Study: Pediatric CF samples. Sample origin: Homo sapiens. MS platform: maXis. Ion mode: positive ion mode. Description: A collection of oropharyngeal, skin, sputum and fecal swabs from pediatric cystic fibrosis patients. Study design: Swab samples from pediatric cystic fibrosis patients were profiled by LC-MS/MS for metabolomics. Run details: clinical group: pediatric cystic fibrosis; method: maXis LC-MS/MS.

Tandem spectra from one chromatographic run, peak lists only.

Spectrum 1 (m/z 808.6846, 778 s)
146.979	7
177.113	5
184.069	32
211.132	5
283.259	100
284.261	23
309.229	5
327.285	5
415.350	5
607.467	21
608.477	11
791.646	5
805.645	5
808.685	22

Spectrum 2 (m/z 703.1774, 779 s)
117.086	63
175.129	100
186.120	36
233.172	81
291.210	33
307.260	26
365.132	63
389.248	36
409.265	35
447.291	56
505.331	40
563.374	42
621.414	28
679.459	50

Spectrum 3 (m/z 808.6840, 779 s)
184.073	14
283.259	100
284.263	16
411.282	4
522.378	4
549.430	6
607.467	20
608.461	9
795.545	4
805.617	4
805.672	5
806.587	6
806.689	5
808.679	16

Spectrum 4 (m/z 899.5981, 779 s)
133.078	3
283.259	60
283.301	4
284.265	8
337.102	100
338.108	12
409.269	3
585.483	38
586.489	16
634.697	3
896.645	4
896.740	19
897.651	6
897.735	16

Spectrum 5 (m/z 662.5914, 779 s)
135.111	15
173.113	12
269.242	27
283.259	100
309.275	16
311.289	38
321.125	12
327.218	16
327.243	17
375.249	12
607.461	13
609.397	14
612.397	14
660.515	33

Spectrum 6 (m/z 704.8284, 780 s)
115.070	16
117.087	28
175.130	40
186.121	25
215.140	16
233.172	33
365.134	100
389.246	19
438.284	17
447.290	25
505.333	31
563.373	18
621.414	22
679.455	19

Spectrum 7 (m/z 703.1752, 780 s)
117.085	100
175.129	98
233.171	65
244.162	36
365.135	65
389.250	47
409.266	30
438.286	31
447.290	42
467.305	37
505.331	80
563.370	38
621.410	46
679.462	37

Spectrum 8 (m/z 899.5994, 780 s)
107.080	2
283.262	36
284.267	15
327.294	2
337.101	100
337.157	2
338.109	11
339.112	3
585.482	26
586.486	10
607.497	3
895.666	3
896.735	11
897.734	13

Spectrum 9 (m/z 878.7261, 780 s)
117.085	20
157.118	11
175.135	15
309.274	100
310.274	13
311.287	17
331.199	11
496.328	14
525.857	11
607.473	18
608.462	13
612.400	12
679.464	13
878.717	39

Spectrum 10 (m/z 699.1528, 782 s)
115.072	24
117.088	87
157.116	47
175.129	100
215.139	32
233.171	78
291.215	35
349.257	34
389.251	39
447.299	36
505.334	40
563.380	66
621.413	27
679.462	37

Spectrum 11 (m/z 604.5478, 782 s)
255.232	39
257.232	6
261.107	12
262.106	6
283.262	16
291.192	9
325.209	100
326.206	12
327.224	67
328.227	6
365.132	34
366.134	11
367.149	5
602.478	6

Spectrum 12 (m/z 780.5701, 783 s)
117.086	18
175.130	17
184.070	100
195.148	12
215.143	17
233.179	27
291.216	12
438.292	12
447.293	17
505.352	13
554.378	13
564.363	11
737.517	12
780.579	16

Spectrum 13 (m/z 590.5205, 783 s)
97.059	8
153.129	8
283.260	100
284.264	18
306.264	10
312.032	9
324.341	9
333.267	8
457.277	10
555.441	8
587.496	12
588.492	8
588.558	18
590.524	19

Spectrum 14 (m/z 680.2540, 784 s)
337.103	39
338.107	8
365.133	100
366.137	19
367.143	3

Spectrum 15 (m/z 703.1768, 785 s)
117.087	66
175.129	80
186.121	70
215.142	58
233.172	100
244.164	50
273.185	61
291.213	48
365.135	59
389.250	58
447.293	82
563.376	54
621.417	55
679.458	67

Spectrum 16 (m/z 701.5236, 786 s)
115.071	29
117.087	46
157.118	50
175.129	100
186.120	50
215.142	40
233.172	87
291.215	36
389.254	34
447.290	72
505.331	52
563.374	52
621.417	56
679.460	48

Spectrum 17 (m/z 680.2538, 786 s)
337.102	44
338.107	8
365.134	100
366.137	21
367.142	4

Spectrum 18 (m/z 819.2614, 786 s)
99.076	35
117.087	95
157.118	50
175.130	100
206.138	38
215.142	29
233.174	79
273.183	25
291.211	26
302.209	35
496.331	34
737.498	31
795.545	53
815.620	30

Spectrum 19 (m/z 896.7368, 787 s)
226.952	5
283.261	100
284.266	25
285.273	7
309.276	17
337.105	46
338.110	10
365.138	10
366.147	5
581.497	5
585.484	14
586.491	5
894.693	5
896.735	29

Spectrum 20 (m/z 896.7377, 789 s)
175.096	8
177.106	8
247.242	7
283.260	100
284.264	23
309.277	47
311.285	9
337.103	88
338.107	25
365.129	9
585.487	13
757.575	8
894.715	8
896.744	48

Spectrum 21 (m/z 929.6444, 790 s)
133.082	11
177.105	9
265.252	7
283.260	22
309.275	93
310.277	17
311.295	9
337.103	100
338.106	19
365.134	43
366.132	7
611.510	7
615.529	61
616.540	23

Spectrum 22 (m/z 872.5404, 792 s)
117.082	19
133.082	25
177.114	21
184.072	22
221.131	27
307.257	20
309.276	88
310.277	29
337.100	44
621.480	19
745.482	34
804.545	100
805.556	46
806.566	26

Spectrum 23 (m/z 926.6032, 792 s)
133.082	24
188.108	13
283.263	29
309.279	100
310.276	22
337.104	99
365.133	23
610.518	24
615.526	62
616.537	21
922.009	25
923.019	36
923.761	18
924.474	13

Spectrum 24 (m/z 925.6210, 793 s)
283.257	10
299.158	7
309.276	36
310.260	10
310.294	10
337.103	33
365.126	18
615.530	20
804.551	9
805.555	12
808.577	8
922.002	100
922.752	14
923.007	24

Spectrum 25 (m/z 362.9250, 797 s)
90.974	26
105.029	100
106.033	6
107.038	6
158.960	7
163.072	12
164.070	7
165.076	8
222.111	5
253.148	8
302.203	5

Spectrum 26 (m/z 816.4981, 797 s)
89.053	16
117.085	21
133.082	100
134.086	29
166.088	18
177.109	92
184.072	30
185.073	16
221.139	33
283.179	31
283.260	49
309.279	42
812.533	20
814.648	16

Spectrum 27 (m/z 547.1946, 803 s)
80.049	5
158.932	2
171.109	3
232.931	2
233.075	15
235.088	2
337.103	100
338.108	18
339.123	2
340.104	3
396.787	3
399.075	2

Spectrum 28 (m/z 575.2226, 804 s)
133.081	8
166.084	6
233.076	8
243.103	4
261.107	65
262.110	17
337.103	100
338.106	27
339.108	5
355.199	3
365.136	60
366.138	20
367.145	4
406.231	4

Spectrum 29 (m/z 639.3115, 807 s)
89.056	10
124.075	7
137.061	17
177.109	16
243.153	9
250.940	9
268.944	6
283.172	7
325.197	100
326.196	26
337.104	100
338.106	26
390.049	8
454.818	6

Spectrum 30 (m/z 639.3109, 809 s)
149.054	7
177.108	16
221.132	6
224.931	6
254.099	8
325.196	100
326.202	15
331.209	7
337.100	87
338.107	14
339.104	9
365.123	6
466.795	6
524.180	7

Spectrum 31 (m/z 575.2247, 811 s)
113.058	5
133.079	5
177.112	8
261.109	26
262.113	7
264.160	5
337.102	100
338.105	8
361.873	5
365.134	45
366.139	15
403.198	5
427.106	4
434.773	5

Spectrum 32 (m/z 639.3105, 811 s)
133.083	12
177.107	10
262.129	6
267.047	7
325.197	100
326.196	12
337.102	66
338.105	7
395.194	6
404.869	5
405.194	6
434.922	6
468.938	6
546.619	6

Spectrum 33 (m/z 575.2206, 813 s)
196.079	4
261.106	41
262.124	3
279.111	3
336.976	4
337.100	100
338.108	16
339.113	4
365.135	54
366.141	18
381.108	5
387.101	4
427.112	7
529.246	4

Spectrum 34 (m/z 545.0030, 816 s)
105.025	3
106.032	7
106.894	4
233.076	15
298.929	3
318.777	4
337.102	100
337.213	3
338.107	19
399.075	16
400.075	5
417.082	5
491.698	4
542.520	3

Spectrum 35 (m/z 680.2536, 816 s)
133.083	2
337.102	49
338.106	10
339.109	3
365.134	100
366.137	16
367.142	2

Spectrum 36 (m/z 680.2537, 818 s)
337.101	44
338.106	11
365.134	100
366.136	22
367.142	4

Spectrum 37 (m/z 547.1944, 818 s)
89.052	3
133.966	6
177.976	4
215.018	3
233.075	17
246.921	3
253.010	4
330.839	3
337.059	6
337.100	100
338.105	24
339.108	7
371.084	3
399.073	13

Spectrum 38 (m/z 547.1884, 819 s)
105.031	5
133.966	3
174.072	3
212.927	3
215.016	3
226.118	3
233.074	13
337.102	100
338.106	23
339.111	4
399.074	7
407.747	3
417.087	4
445.251	3

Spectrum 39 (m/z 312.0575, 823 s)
81.030	10
105.029	66
108.949	6
132.963	7
149.056	100
156.890	6
159.008	6
159.890	6
179.003	6
189.873	6
194.938	7
207.975	7
215.894	7
250.872	6

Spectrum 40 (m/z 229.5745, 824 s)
105.029	100
106.035	9
113.959	33
124.083	9
130.976	10
132.902	10
148.082	13
148.945	9
149.055	63
160.986	11
188.092	9
195.066	12
209.153	9
220.862	9

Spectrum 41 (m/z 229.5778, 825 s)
105.029	100
131.974	8
137.038	8
148.965	9
149.056	95
150.059	13
152.016	8
161.866	9
174.962	8
179.002	8
201.863	10
209.950	9
212.987	11
215.021	21

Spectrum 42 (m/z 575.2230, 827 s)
105.032	3
179.002	4
233.080	5
259.090	3
261.107	43
262.109	12
277.092	4
314.959	4
337.101	100
338.105	23
365.133	60
366.140	18
370.901	4
452.761	4

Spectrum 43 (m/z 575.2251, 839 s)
177.041	3
233.076	4
253.011	3
261.109	21
292.979	3
337.103	100
338.102	21
350.955	3
365.075	3
365.131	66
365.210	4
366.141	11
388.849	3
546.808	3
